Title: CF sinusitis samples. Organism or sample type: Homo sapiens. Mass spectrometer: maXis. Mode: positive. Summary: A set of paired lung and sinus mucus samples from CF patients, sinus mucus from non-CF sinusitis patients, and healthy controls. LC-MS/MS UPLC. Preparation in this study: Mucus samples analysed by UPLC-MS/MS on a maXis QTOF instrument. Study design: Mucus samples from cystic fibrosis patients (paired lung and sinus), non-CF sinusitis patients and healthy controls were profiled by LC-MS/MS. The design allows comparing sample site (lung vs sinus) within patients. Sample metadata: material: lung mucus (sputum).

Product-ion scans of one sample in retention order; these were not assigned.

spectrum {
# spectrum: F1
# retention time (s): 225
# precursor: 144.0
MZ|Int.
138.9|22
134.9|32
134.0|27
134.0|26
125.0|100
122.0|31
118.0|10
116.9|22
116.0|31
107.5|34
89.0|41
}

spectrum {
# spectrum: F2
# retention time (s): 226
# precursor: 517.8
MZ|Int.
507.5|67
498.5|47
451.5|56
444.0|62
442.6|47
435.2|58
409.9|48
385.5|49
383.6|47
340.1|49
314.1|52
287.1|55
201.1|51
201.1|51
201.1|50
173.1|100
133.1|50
102.1|95
}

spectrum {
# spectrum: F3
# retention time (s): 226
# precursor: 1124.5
MZ|Int.
1124.9|42
1124.8|100
1124.5|39
1124.3|50
1087.7|38
1080.5|42
1041.3|56
991.7|41
987.5|42
977.5|41
876.1|44
869.2|38
657.3|44
601.8|42
569.2|38
341.2|46
258.1|42
186.1|48
}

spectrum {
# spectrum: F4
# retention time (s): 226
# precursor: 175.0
MZ|Int.
175.0|28
171.0|41
159.0|41
153.0|37
141.0|96
139.0|100
135.1|31
134.9|29
134.0|34
132.9|41
132.1|42
129.0|38
124.0|36
122.9|60
119.9|44
117.9|28
116.0|33
98.0|41
}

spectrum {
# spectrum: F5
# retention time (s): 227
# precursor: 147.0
MZ|Int.
147.1|48
143.0|96
142.0|44
134.9|46
134.0|100
124.0|38
122.0|20
118.9|47
118.1|48
116.9|38
116.0|92
115.9|42
106.2|20
106.0|60
104.0|46
102.0|24
85.0|41
67.2|5
}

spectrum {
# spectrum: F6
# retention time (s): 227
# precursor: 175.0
MZ|Int.
175.0|82
171.5|23
169.0|21
164.0|22
159.0|51
157.0|41
143.0|46
141.0|47
140.0|22
139.0|100
134.9|22
125.0|28
121.0|38
120.9|22
116.0|24
108.5|22
107.0|25
89.0|24
}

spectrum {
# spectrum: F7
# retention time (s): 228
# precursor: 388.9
MZ|Int.
372.9|38
362.4|38
346.9|45
314.9|41
311.6|47
307.5|42
301.4|43
294.9|45
292.9|42
290.9|44
288.9|45
254.4|42
253.4|38
242.6|41
231.6|38
225.9|39
219.6|41
149.0|100
}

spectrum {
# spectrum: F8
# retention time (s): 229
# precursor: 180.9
MZ|Int.
177.0|73
171.0|41
168.9|46
159.0|56
157.0|67
154.0|40
153.0|65
149.0|43
143.0|41
141.0|97
138.9|40
138.0|34
123.0|41
121.0|37
121.0|50
117.9|34
116.9|100
101.9|44
}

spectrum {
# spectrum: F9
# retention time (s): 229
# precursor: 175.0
MZ|Int.
175.0|100
173.5|32
161.0|24
159.1|26
158.9|26
158.0|39
157.7|30
157.0|56
143.0|25
141.0|27
139.0|40
136.9|26
134.9|30
126.0|24
123.0|41
116.9|36
116.0|27
98.0|30
}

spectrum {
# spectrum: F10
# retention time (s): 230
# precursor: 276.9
MZ|Int.
258.0|38
238.9|41
237.0|46
235.0|49
230.9|78
218.9|38
201.0|38
198.9|99
182.0|39
181.0|60
177.9|40
173.9|50
153.0|100
140.9|40
134.9|96
116.5|44
102.0|41
98.0|56
}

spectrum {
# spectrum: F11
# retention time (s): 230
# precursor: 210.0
MZ|Int.
208.4|24
194.9|38
177.0|34
175.0|24
159.0|30
154.0|27
150.4|31
143.0|23
141.0|73
134.9|26
134.0|100
125.0|29
121.0|23
118.9|23
116.9|29
116.0|30
101.9|26
98.0|71
}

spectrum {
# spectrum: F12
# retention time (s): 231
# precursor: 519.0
MZ|Int.
517.3|37
516.8|100
499.0|53
498.5|70
480.5|35
480.5|45
451.5|61
442.5|59
438.8|35
434.0|37
421.2|45
415.8|37
395.5|39
387.0|35
355.0|35
339.2|38
307.4|35
215.1|44
}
